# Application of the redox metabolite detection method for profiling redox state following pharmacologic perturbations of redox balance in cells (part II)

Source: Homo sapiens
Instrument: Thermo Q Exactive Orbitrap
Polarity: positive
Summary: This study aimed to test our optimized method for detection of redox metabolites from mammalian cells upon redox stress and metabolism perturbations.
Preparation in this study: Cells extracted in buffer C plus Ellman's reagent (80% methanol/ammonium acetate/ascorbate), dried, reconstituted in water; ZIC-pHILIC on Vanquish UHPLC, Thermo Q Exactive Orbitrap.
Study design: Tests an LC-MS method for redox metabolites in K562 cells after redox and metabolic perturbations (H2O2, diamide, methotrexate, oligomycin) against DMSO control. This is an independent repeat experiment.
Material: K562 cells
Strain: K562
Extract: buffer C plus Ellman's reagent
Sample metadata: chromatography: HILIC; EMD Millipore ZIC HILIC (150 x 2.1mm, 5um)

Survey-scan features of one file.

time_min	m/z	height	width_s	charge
11.92	285.183	7.4e4	11	-
11.92	827.754	5.6e4	17	-
11.92	290.123	5.6e4	39	-
11.92	372.065	5.4e4	20	-
11.92	447.346	5.3e4	46	-
11.92	434.334	5.0e4	28	-
11.92	289.138	4.8e4	24	-
11.92	532.384	4.8e4	15	-
11.92	144.138	4.5e4	35	-
11.96	249.071	7.4e5	15	1
11.96	710.219	5.8e5	54	-
11.96	604.921	4.0e5	20	1
11.96	563.948	2.1e5	20	-
11.96	528.925	1.8e5	20	1
11.96	522.920	1.1e5	20	-
11.96	620.897	1.0e5	20	-
11.96	710.648	1.0e5	20	-
11.96	139.050	8.5e4	191	-
11.96	139.018	5.4e4	83	-
11.96	474.378	5.3e4	15	-
11.96	231.061	4.9e4	11	-
11.96	287.221	4.7e4	24	-
12.00	547.971	8.2e5	20	1
12.00	444.031	5.0e5	39	-
12.00	524.955	3.9e5	20	-
12.00	968.941	1.3e5	13	-
12.00	97.028	1.2e5	15	-
12.00	724.875	8.8e4	11	-
12.00	97.027	8.4e4	13	-
12.00	138.055	6.7e4	26	-
12.00	174.127	6.3e4	118	-
12.00	499.002	6.1e4	13	-
12.00	526.953	6.0e4	15	-
12.00	740.845	5.2e4	11	-
12.03	259.020	7.1e5	17	1
12.03	523.971	5.5e5	20	1
12.03	621.192	3.8e5	50	-
12.03	277.031	2.1e5	17	-
12.03	322.089	1.9e5	13	-
12.03	422.035	1.3e5	20	-
